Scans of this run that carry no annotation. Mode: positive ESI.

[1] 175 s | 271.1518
**+++ (> 25 %)** 271.1522
**++ (5–25 %)** 97.0660, 165.0815, 172.9508, 191.1462, 197.0203, 231.0961, 248.0832, 250.0606, 267.0651

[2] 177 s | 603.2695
**+++ (> 25 %)** 245.0692, 263.0803, 415.1643
**++ (5–25 %)** 227.0600, 416.1674
**+ (≤ 5 %)** 209.0481, 417.1698, 433.1745

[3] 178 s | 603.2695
**+++ (> 25 %)** 245.0695, 263.0803, 415.1638
**++ (5–25 %)** 227.0587, 416.1689
**+ (≤ 5 %)** 209.0495, 246.0730, 264.0828, 417.1678, 433.1730

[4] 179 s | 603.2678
**+++ (> 25 %)** 245.0702, 263.0805, 415.1645
**++ (5–25 %)** 205.0831, 227.0603, 246.0755, 395.2008, 416.1650, 433.1778
**+ (≤ 5 %)** 417.1722

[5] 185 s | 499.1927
**+++ (> 25 %)** 499.1940
**++ (5–25 %)** 107.0481, 163.0168, 185.0512, 230.0536, 233.1081, 281.1520, 303.1361, 496.2617, 497.2018

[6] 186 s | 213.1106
**+++ (> 25 %)** 106.0372, 150.0623, 213.1091
**++ (5–25 %)** 93.0636, 121.0258, 125.9898, 131.0842, 159.0696, 184.0764, 200.0901

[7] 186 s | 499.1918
**+++ (> 25 %)** 497.1671, 499.1959
**++ (5–25 %)** 107.1115, 141.8643, 161.0940, 283.1544, 379.1951, 471.2010, 496.2484, 497.2444

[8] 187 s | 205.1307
**+++ (> 25 %)** 205.1290
**++ (5–25 %)** 83.0615, 84.0459, 147.0726, 165.1138, 172.0770, 176.9952, 178.1142, 181.0335, 184.1144

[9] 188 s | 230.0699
**+++ (> 25 %)** 105.0338, 197.0127, 215.0220, 230.0705
**++ (5–25 %)** 149.0601, 150.0627, 160.9911, 179.0011, 181.0390, 225.0662

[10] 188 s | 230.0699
**+++ (> 25 %)** 105.0338, 197.0116, 230.0696
**++ (5–25 %)** 106.0363, 149.0586, 150.0632, 163.0264, 179.0009, 215.0230, 225.0654

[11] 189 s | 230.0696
**+++ (> 25 %)** 105.0337, 150.0627, 215.0238, 230.0694
**++ (5–25 %)** 160.9911, 163.0252, 179.0054, 181.0398, 197.0087, 207.0547

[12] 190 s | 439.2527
**+++ (> 25 %)** 233.0781
**++ (5–25 %)** 89.0604, 133.0859, 144.0779, 210.1182, 283.0247, 437.1293, 437.2218
**+ (≤ 5 %)** 149.0580, 177.1086

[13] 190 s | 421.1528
**+++ (> 25 %)** 149.0604, 211.0955, 229.0748, 247.0848, 421.1543
**++ (5–25 %)** 205.0840, 215.0244, 233.0699, 248.0833, 249.0948

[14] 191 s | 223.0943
**+++ (> 25 %)** 223.0955
**++ (5–25 %)** 86.0990, 101.0592, 105.0339, 137.0929, 143.0333, 158.0899, 163.0664, 186.0897, 207.0573

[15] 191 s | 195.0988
**+++ (> 25 %)** 195.0986
**++ (5–25 %)** 94.0737, 105.0321, 121.1022, 126.0419, 135.0470, 151.1095, 173.0796, 181.0394, 184.0765

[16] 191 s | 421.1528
**+++ (> 25 %)** 149.0583, 229.0766, 247.0858, 421.1534
**++ (5–25 %)** 180.9887, 211.0697, 211.0983, 217.0775, 248.0870, 419.2078

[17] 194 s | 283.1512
**+++ (> 25 %)** 105.0334, 283.1505
**++ (5–25 %)** 99.0422, 149.0635, 205.1346, 223.1364, 263.0847, 265.1434, 266.1478, 281.1719

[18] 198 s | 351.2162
**+++ (> 25 %)** 351.2128
**++ (5–25 %)** 173.0466, 191.0569, 209.0665, 235.0946, 307.1428, 333.1270, 333.2040, 349.1674, 349.2057

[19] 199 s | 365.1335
**+++ (> 25 %)** 365.1358
**++ (5–25 %)** 363.1804
**+ (≤ 5 %)** 129.0732, 147.1223, 215.0275, 216.0263, 293.1330, 321.0725, 323.1116, 350.2046

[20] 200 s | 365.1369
**+++ (> 25 %)** 365.1357
**++ (5–25 %)** 363.1810
**+ (≤ 5 %)** 183.0710, 193.0779, 197.0161, 267.0550, 299.1015, 307.1535, 349.1874, 363.1337

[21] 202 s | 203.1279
**+++ (> 25 %)** 139.1109, 203.1256
**++ (5–25 %)** 81.0671, 95.0869, 97.0997, 121.1029, 161.0171, 185.1153, 192.0724, 200.0748

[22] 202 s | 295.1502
**+++ (> 25 %)** 295.1491
**++ (5–25 %)** 130.0473, 136.0794, 145.0643, 163.0753, 167.0851, 175.1082, 185.0618, 197.0112, 249.1296

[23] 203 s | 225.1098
**+++ (> 25 %)** 225.1115
**++ (5–25 %)** 216.1021
**+ (≤ 5 %)** 137.0955, 139.0884, 153.0859, 161.0981, 171.0849, 188.9457, 207.1369, 209.1654

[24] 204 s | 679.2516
**+++ (> 25 %)** 337.1049, 365.1382, 366.1413
**++ (5–25 %)** 338.1043, 365.1984
**+ (≤ 5 %)** 338.1655, 363.1565, 371.0856, 381.1720, 677.2573

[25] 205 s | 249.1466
**+++ (> 25 %)** 249.1472
**+ (≤ 5 %)** 84.9573, 167.0711, 206.1217, 208.0966, 215.0225, 216.1118, 231.1047, 235.9521, 240.1206

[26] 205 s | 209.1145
**+++ (> 25 %)** 105.0331, 149.0618, 153.0924, 209.1169
**++ (5–25 %)** 80.0670, 127.0729, 137.1260, 151.1091, 165.0493, 185.0659

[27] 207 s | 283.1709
**+++ (> 25 %)** 107.0492, 283.1704
**++ (5–25 %)** 105.0331, 147.0801, 178.9996, 183.1183, 189.1311, 247.1590, 261.1145, 272.0967

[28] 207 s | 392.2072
**+++ (> 25 %)** 390.1974, 392.2128
**++ (5–25 %)** 161.1312, 231.1196, 241.0971, 284.1579, 321.1685, 373.1749, 374.1948, 390.2706

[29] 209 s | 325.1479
**+++ (> 25 %)** 144.0794, 323.1813
**++ (5–25 %)** 153.0990, 163.1105, 197.0108, 261.1852, 289.1817, 316.1497, 323.1464, 325.1453

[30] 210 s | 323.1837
**+++ (> 25 %)** 123.0435, 323.1833
**++ (5–25 %)** 167.0845, 235.1055, 259.1986, 279.1253, 295.1350, 300.0721, 313.1472, 321.1334

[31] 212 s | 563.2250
**+++ (> 25 %)** 337.1047
**++ (5–25 %)** 249.1080, 338.1083
**+ (≤ 5 %)** 249.1491, 337.0195, 339.1047

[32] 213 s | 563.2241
**+++ (> 25 %)** 337.1032
**++ (5–25 %)** 209.1371, 249.1068, 338.1078, 339.1087, 525.2391, 561.2585, 561.3404
**+ (≤ 5 %)** 139.0398, 409.0764

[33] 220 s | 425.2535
**+++ (> 25 %)** 423.2234, 425.2474
**++ (5–25 %)** 162.0662, 166.0985, 221.1501, 223.1028, 236.0793, 290.1068, 423.1542, 423.2755

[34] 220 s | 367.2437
**+++ (> 25 %)** 365.1379
**++ (5–25 %)** 365.1894, 365.2255
**+ (≤ 5 %)** 123.0844, 224.0809, 265.1531, 304.9065

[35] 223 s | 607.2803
**+++ (> 25 %)** 145.0483, 163.0594, 180.1028, 247.0783, 303.1698
**++ (5–25 %)** 127.0402, 301.1559, 304.1722, 307.0987, 337.1059

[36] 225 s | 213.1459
**+++ (> 25 %)** 213.1478
**++ (5–25 %)** 84.9624, 85.9674, 105.0341, 135.1176, 142.0484, 150.0579, 161.1394, 193.9899, 201.0901

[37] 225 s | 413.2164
**+++ (> 25 %)** 411.2303, 413.2123
**++ (5–25 %)** 149.0598, 225.1411, 233.1094, 291.1150, 355.2587, 411.1490, 411.1927, 411.2723

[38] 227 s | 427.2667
**+++ (> 25 %)** 425.2177, 427.2676
**++ (5–25 %)** 225.1437, 237.1120, 245.0702, 265.1360, 275.2058, 301.1891, 413.2092, 425.1439

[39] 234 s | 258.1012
**+++ (> 25 %)** 105.0340, 163.0723, 164.0770, 215.0234, 258.1024
**++ (5–25 %)** 179.0003, 197.0115, 210.0713, 216.0277, 229.2581

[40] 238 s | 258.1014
**+++ (> 25 %)** 164.0784, 197.0121, 215.0230, 258.1010
**++ (5–25 %)** 105.0334, 117.0884, 163.0757, 179.0023, 197.0833, 206.0879

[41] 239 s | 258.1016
**+++ (> 25 %)** 105.0337, 197.0107, 215.0242, 258.0999
**++ (5–25 %)** 118.0917, 163.0750, 164.0791, 179.0017, 197.0841, 206.0927

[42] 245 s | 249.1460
**+++ (> 25 %)** 249.1484
**++ (5–25 %)** 83.0442, 146.0383, 161.0510, 177.1091, 191.1337, 222.1249, 224.1027, 233.1496, 246.9900

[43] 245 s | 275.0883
**+++ (> 25 %)** 275.0870
**++ (5–25 %)** 121.0731, 161.0135, 194.9824, 196.0777, 207.1295, 215.1114, 234.1882, 261.0840, 273.1339

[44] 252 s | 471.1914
**+++ (> 25 %)** 245.0699, 471.1896
**++ (5–25 %)** 227.0571, 227.1293, 261.1106, 263.0796, 301.0960, 302.0976, 309.2615, 355.2585

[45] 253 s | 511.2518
**+++ (> 25 %)** 511.2544
**++ (5–25 %)** 135.1151, 225.1065, 227.1283, 431.3001, 477.1789, 508.2566, 509.2375, 509.2782, 509.3164

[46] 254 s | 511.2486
**+++ (> 25 %)** 511.2511
**++ (5–25 %)** 175.1109, 221.0819, 267.1128, 268.1417, 285.1254, 491.3093, 508.3009, 509.2427, 509.2763

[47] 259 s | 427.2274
**+++ (> 25 %)** 427.2265
**++ (5–25 %)** 163.0748, 167.1122, 227.1207, 249.1451, 264.8618, 411.2341, 425.1879, 425.2224, 425.2895

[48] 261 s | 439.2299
**+++ (> 25 %)** 283.1121, 439.2285
**++ (5–25 %)** 149.0655, 228.0639, 373.1921, 376.6967, 405.2253, 436.2693, 437.2080, 437.2628

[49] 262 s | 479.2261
**+++ (> 25 %)** 479.2293
**++ (5–25 %)** 153.1333, 163.0759, 214.1684, 223.0903, 226.1014, 443.2776, 476.3214, 477.2427, 477.2760

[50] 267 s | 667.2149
**+++ (> 25 %)** 337.1044, 353.1005
**++ (5–25 %)** 337.1988, 338.1079, 353.2230, 354.1044, 355.1152
**+ (≤ 5 %)** 351.1768

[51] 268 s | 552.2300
**+++ (> 25 %)** 413.2355, 431.2440, 511.2032, 529.2144, 530.2213, 547.2242
**++ (5–25 %)** 395.2247, 414.2419, 449.2554, 549.3759

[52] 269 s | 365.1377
**+++ (> 25 %)** 365.1355
**++ (5–25 %)** 347.3054
**+ (≤ 5 %)** 133.0995, 243.0968, 296.1931, 330.2860, 348.3086, 349.1828, 363.1758, 363.2185

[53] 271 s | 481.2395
**+++ (> 25 %)** 261.1050, 479.2691, 481.2364
**++ (5–25 %)** 125.0946, 329.1631, 368.1802, 391.1823, 399.1438, 462.3330, 479.2097

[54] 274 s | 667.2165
**+++ (> 25 %)** 337.1048, 353.1018
**++ (5–25 %)** 261.1057, 335.2195, 338.1057, 353.1891, 354.1035, 354.1912, 549.2133, 609.2510

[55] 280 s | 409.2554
**+++ (> 25 %)** 409.2565
**++ (5–25 %)** 81.0621, 269.1214, 294.1437, 407.2085, 407.2358
**+ (≤ 5 %)** 121.0707, 149.0216, 164.0329, 333.1700

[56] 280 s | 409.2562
**+++ (> 25 %)** 409.2555
**++ (5–25 %)** 333.1726, 407.1908, 407.2411
**+ (≤ 5 %)** 145.0992, 149.0610, 309.1741, 327.0706, 386.0469, 390.2676

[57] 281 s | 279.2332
**+++ (> 25 %)** 279.2308
**++ (5–25 %)** 95.0466, 95.0850, 121.0971, 123.1163, 135.1149, 153.0919, 178.0583, 196.1443, 261.2199

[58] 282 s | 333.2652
**+++ (> 25 %)** 149.0588
**++ (5–25 %)** 97.1023, 105.0349, 127.1136, 139.1126, 150.0642, 279.2346, 280.2361
**+ (≤ 5 %)** 159.1418, 167.1384

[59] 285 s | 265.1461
**+++ (> 25 %)** 84.9641, 97.0648, 105.0362, 128.9673, 150.1006, 184.1202, 187.0913, 192.9667, 197.0240, 215.1173

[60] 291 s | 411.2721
**+++ (> 25 %)** 409.2582, 411.2701
**++ (5–25 %)** 119.0923, 149.0627, 175.1068, 195.1242, 259.1746, 269.1345, 293.2119, 305.1218

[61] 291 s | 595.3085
**+++ (> 25 %)** 279.1564, 337.1051, 593.3259, 595.3090
**++ (5–25 %)** 182.1510, 209.0774, 280.1577, 338.1084, 592.4130, 593.2523

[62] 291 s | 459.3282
**+++ (> 25 %)** 459.3271
**++ (5–25 %)** 162.0186, 242.1505, 257.1616, 271.1531, 408.2050, 432.7293, 438.3445, 439.2928, 457.3408

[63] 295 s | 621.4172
**+++ (> 25 %)** 621.4219
**++ (5–25 %)** 307.1845, 337.1070, 601.3702, 619.3643
**+ (≤ 5 %)** 145.0734, 277.2244, 296.0627, 309.1625, 585.3275

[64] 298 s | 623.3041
**+++ (> 25 %)** 623.3032
**++ (5–25 %)** 211.0969, 233.0794, 307.1844, 308.1980, 337.1028, 621.3181, 621.4197
**+ (≤ 5 %)** 209.0806, 437.2141

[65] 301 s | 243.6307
**+++ (> 25 %)** 85.1005, 93.0729, 119.0866, 129.0723, 149.0115, 162.1380, 180.0856, 189.0432, 232.1214, 241.1227

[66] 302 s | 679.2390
**+++ (> 25 %)** 337.1033, 365.1375, 366.1386
**++ (5–25 %)** 335.2206, 338.1042, 367.1373, 437.1923, 677.4377
**+ (≤ 5 %)** 367.2163, 677.3154

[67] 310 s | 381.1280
**+++ (> 25 %)** 381.1318
**++ (5–25 %)** 93.0785, 109.1008, 313.2114, 322.2561, 343.2414, 353.1100, 370.2021, 379.2137, 379.2713

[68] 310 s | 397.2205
**+++ (> 25 %)** 397.2200
**++ (5–25 %)** 89.0600, 137.0935, 168.1092, 240.1628, 260.1442, 281.2094, 369.1949, 371.2037, 395.2342

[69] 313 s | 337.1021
**+++ (> 25 %)** 337.1045
**++ (5–25 %)** 335.2194

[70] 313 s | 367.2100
**+++ (> 25 %)** 365.1368, 367.2072
**++ (5–25 %)** 365.1883, 365.2263
**+ (≤ 5 %)** 109.1009, 133.1050, 179.1031, 180.9916, 243.0954, 251.1708

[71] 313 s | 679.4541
**+++ (> 25 %)** 337.1038, 365.1346, 679.4600
**++ (5–25 %)** 338.1094, 365.2288, 366.1411, 367.2072, 677.4330
**+ (≤ 5 %)** 335.2164, 337.1946

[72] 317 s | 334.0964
**+++ (> 25 %)** 149.0594, 334.0972
**++ (5–25 %)** 105.0333, 150.0631
**+ (≤ 5 %)** 197.0125, 215.0231

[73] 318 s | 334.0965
**+++ (> 25 %)** 149.0598, 334.0962
**++ (5–25 %)** 105.0337, 150.0630
**+ (≤ 5 %)** 197.0115, 215.0225

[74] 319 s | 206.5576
**+++ (> 25 %)** 105.0320, 165.1127, 179.0068
**++ (5–25 %)** 95.0506, 124.0874, 160.9918, 195.0480, 197.0163, 198.0160, 204.0546

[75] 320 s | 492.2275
**+++ (> 25 %)** 149.0586, 334.0963
**++ (5–25 %)** 105.0335, 197.0119, 335.0994, 335.1689, 355.2189, 475.1054
**+ (≤ 5 %)** 215.0231, 285.0647

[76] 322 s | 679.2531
**+++ (> 25 %)** 337.1053, 365.1355, 366.1383
**++ (5–25 %)** 338.1065
**+ (≤ 5 %)** 365.2314, 677.4186

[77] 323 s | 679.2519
**+++ (> 25 %)** 337.1045, 365.1358
**++ (5–25 %)** 338.1067, 366.1392
**+ (≤ 5 %)** 365.2248, 677.3414, 677.4437

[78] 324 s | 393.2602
**+++ (> 25 %)** 393.2583
**++ (5–25 %)** 89.0622, 109.1117, 149.0602, 174.0732, 183.1443, 373.2452, 373.2660, 391.2451, 391.2851

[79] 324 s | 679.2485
**+++ (> 25 %)** 337.1048, 365.1359, 366.1366
**++ (5–25 %)** 338.1064

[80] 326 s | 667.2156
**+++ (> 25 %)** 337.1043
**++ (5–25 %)** 233.0786, 247.0869, 337.2345, 338.1051, 353.0989
**+ (≤ 5 %)** 349.1995, 371.2091, 373.2260, 664.3307

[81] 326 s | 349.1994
**+++ (> 25 %)** 149.0620, 165.0488, 349.2010
**++ (5–25 %)** 109.1048, 135.0807, 207.0995, 227.2571, 247.0813, 249.1570, 290.0810

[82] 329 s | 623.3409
**+++ (> 25 %)** 623.3376
**++ (5–25 %)** 211.0982, 263.0764, 337.1040, 338.1109, 365.1337, 366.1536, 417.7368, 621.3306, 621.4301

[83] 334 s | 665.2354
**+++ (> 25 %)** 337.1057, 351.1196
**++ (5–25 %)** 338.1102, 352.1215
**+ (≤ 5 %)** 335.2113, 349.2426, 351.0743, 353.1288, 663.3206, 663.4119

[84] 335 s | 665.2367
**+++ (> 25 %)** 337.1044, 351.1201
**++ (5–25 %)** 338.1083, 352.1280
**+ (≤ 5 %)** 337.2334, 353.1272, 663.3718, 663.4373

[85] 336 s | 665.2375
**+++ (> 25 %)** 337.1040, 351.1204
**++ (5–25 %)** 338.1087, 352.1226, 353.1255
**+ (≤ 5 %)** 339.1138

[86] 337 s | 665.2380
**+++ (> 25 %)** 337.1043, 351.1198
**++ (5–25 %)** 338.1075, 339.1093, 352.1227
**+ (≤ 5 %)** 335.2172, 350.9675, 351.1904, 663.3271, 663.3572

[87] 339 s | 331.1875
**+++ (> 25 %)** 149.0601, 331.1899
**++ (5–25 %)** 105.0338, 150.0661
**+ (≤ 5 %)** 96.0644, 329.2025

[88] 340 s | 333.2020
**+++ (> 25 %)** 149.0601, 331.1892, 333.2037
**++ (5–25 %)** 105.0330, 150.0624, 331.1320
**+ (≤ 5 %)** 95.0840, 99.0770, 123.1172, 235.1280

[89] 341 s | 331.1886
**+++ (> 25 %)** 149.0603, 331.1873
**++ (5–25 %)** 150.0597
**+ (≤ 5 %)** 105.0350, 149.0285, 329.6747

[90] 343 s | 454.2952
**+++ (> 25 %)** 313.2735, 454.2920
**++ (5–25 %)** 155.0112, 216.0633, 229.0514, 282.2790, 283.2826, 436.2741, 451.2650, 452.7855

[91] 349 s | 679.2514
**+++ (> 25 %)** 337.1043, 365.1353
**++ (5–25 %)** 338.1060, 366.1392

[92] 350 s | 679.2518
**+++ (> 25 %)** 337.1048, 365.1364
**++ (5–25 %)** 338.1082, 366.1395
**+ (≤ 5 %)** 339.1129

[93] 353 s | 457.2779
**+++ (> 25 %)** 457.2790
**++ (5–25 %)** 219.1046, 291.1598, 421.2795, 437.3590, 455.3235
**+ (≤ 5 %)** 129.0567, 196.1224, 287.0847, 419.3234

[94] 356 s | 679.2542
**+++ (> 25 %)** 337.1047, 365.1362
**++ (5–25 %)** 335.2183, 337.2051, 338.1083, 366.1403

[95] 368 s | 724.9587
**+++ (> 25 %)** 89.0601, 133.0872, 365.1382, 722.4797, 724.9601
**++ (5–25 %)** 177.1124, 247.2037, 407.2043, 721.4693, 722.9808

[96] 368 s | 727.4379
**+++ (> 25 %)** 724.9575, 725.4608, 727.4360
**++ (5–25 %)** 89.0600, 133.0851, 177.1113
**+ (≤ 5 %)** 221.1403, 265.1644, 716.4453, 724.4193

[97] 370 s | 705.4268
**+++ (> 25 %)** 365.1363, 702.9471, 703.4477, 705.4243
**++ (5–25 %)** 133.0866, 177.1147, 247.2047, 366.1386, 694.4335
**+ (≤ 5 %)** 359.2950

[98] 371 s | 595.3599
**+++ (> 25 %)** 595.3573
**++ (5–25 %)** 89.0597, 133.0829, 177.1110, 584.3682, 584.8642, 592.8779, 593.3805
**+ (≤ 5 %)** 121.0609, 166.0903

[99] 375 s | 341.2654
**+++ (> 25 %)** 163.0748, 341.2666
**++ (5–25 %)** 105.0337
**+ (≤ 5 %)** 293.0878, 295.0747, 321.2411, 323.2462, 326.1861, 339.1207, 339.1786

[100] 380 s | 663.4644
**+++ (> 25 %)** 365.1358, 663.4654
**++ (5–25 %)** 184.0739, 661.4455
**+ (≤ 5 %)** 89.0591, 134.0920, 337.1103, 366.1443, 660.5187, 661.3954

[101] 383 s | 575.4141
**+++ (> 25 %)** 575.4144
**++ (5–25 %)** 573.3984
**+ (≤ 5 %)** 105.0334, 149.0605, 163.0769, 166.0907, 177.1182, 337.1058, 365.1370, 572.4499

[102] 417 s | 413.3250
**+++ (> 25 %)** 413.3225
**++ (5–25 %)** 411.3642
**+ (≤ 5 %)** 95.0844, 131.0841, 149.0601, 175.1126, 189.1156, 395.2972, 395.3830, 411.3125

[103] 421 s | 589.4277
**+++ (> 25 %)** 589.4287
**++ (5–25 %)** 409.3481
**+ (≤ 5 %)** 127.0410, 311.2995, 337.0969, 410.3525, 569.4521, 586.4835, 587.4159, 587.4615

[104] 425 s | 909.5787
**+++ (> 25 %)** 909.5784
**++ (5–25 %)** 87.0420, 203.1338, 449.4703, 479.3450, 491.3345, 863.5793, 905.5947, 906.5609, 907.5797

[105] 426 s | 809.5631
**+++ (> 25 %)** 809.5587
**++ (5–25 %)** 337.1017
**+ (≤ 5 %)** 338.1158, 365.1394, 369.2969, 483.3562, 806.5721, 806.6178, 807.5178, 807.5633

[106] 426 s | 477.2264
**+++ (> 25 %)** 307.1114, 363.1723, 413.3463, 419.2328, 433.3404, 475.3047, 477.2274
**++ (5–25 %)** 203.0666, 438.3504, 474.3669

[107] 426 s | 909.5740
**+++ (> 25 %)** 909.5839
**++ (5–25 %)** 117.0970, 371.2086, 437.3219, 438.3286, 449.3017, 491.3482, 863.5649, 905.5873, 907.6321

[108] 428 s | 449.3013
**+++ (> 25 %)** 449.3032
**++ (5–25 %)** 159.1151, 411.3523, 429.3669, 431.3510, 435.3680, 447.3068
**+ (≤ 5 %)** 127.1429, 387.3261, 412.3688

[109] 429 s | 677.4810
**+++ (> 25 %)** 365.1360, 677.4811
**++ (5–25 %)** 337.1053, 338.1032, 366.1401
**+ (≤ 5 %)** 163.0743, 674.4453, 674.5274, 675.4374, 675.5330

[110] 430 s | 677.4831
**+++ (> 25 %)** 337.1038, 365.1358, 677.4829
**++ (5–25 %)** 366.1407
**+ (≤ 5 %)** 101.0733, 135.0814, 338.1063, 675.4318, 675.4922

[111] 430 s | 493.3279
**+++ (> 25 %)** 493.3336
**++ (5–25 %)** 363.1725, 419.2372, 463.2841, 475.3042, 491.3353
**+ (≤ 5 %)** 117.0865, 121.1010, 259.0629, 307.1040

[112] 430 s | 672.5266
**+++ (> 25 %)** 133.0894, 655.4996, 672.5315
**++ (5–25 %)** 89.0604, 163.0734, 337.1069, 415.2812, 494.3786, 635.2526, 670.4308

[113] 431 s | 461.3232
**+++ (> 25 %)** 461.3248
**++ (5–25 %)** 422.3533, 440.3507, 443.3519, 458.3576, 459.3094, 459.3557
**+ (≤ 5 %)** 163.1499, 423.3562, 425.3405

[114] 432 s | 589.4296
**+++ (> 25 %)** 411.3623, 589.4303
**++ (5–25 %)** 412.3653
**+ (≤ 5 %)** 413.3713, 429.3745

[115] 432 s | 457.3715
**+++ (> 25 %)** 421.3479, 439.3553, 455.3523
**++ (5–25 %)** 161.1341, 215.1443, 403.3384, 422.3522, 437.3425, 438.3457, 440.3599

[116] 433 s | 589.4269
**+++ (> 25 %)** 411.3632, 589.4286
**++ (5–25 %)** 412.3673
**+ (≤ 5 %)** 173.1314, 393.3508, 394.3536, 429.3696, 573.2856, 586.2569, 587.3992

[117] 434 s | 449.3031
**+++ (> 25 %)** 449.3034
**++ (5–25 %)** 429.3720, 446.3685, 447.2823
**+ (≤ 5 %)** 89.0575, 99.1079, 171.1419, 268.1292, 362.2633, 419.3500

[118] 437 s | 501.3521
**+++ (> 25 %)** 103.0773, 121.0659, 185.1233, 245.1400, 256.7603, 311.2718, 481.3961, 483.3654, 499.3293, 499.3665

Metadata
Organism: Homo sapiens
Acquired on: maXis
Study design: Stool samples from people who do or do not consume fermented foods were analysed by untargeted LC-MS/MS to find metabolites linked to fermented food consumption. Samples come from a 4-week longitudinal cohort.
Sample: material: feces
Project: Danone fermentation study
Tags: fecal, fermentation, fermented foods
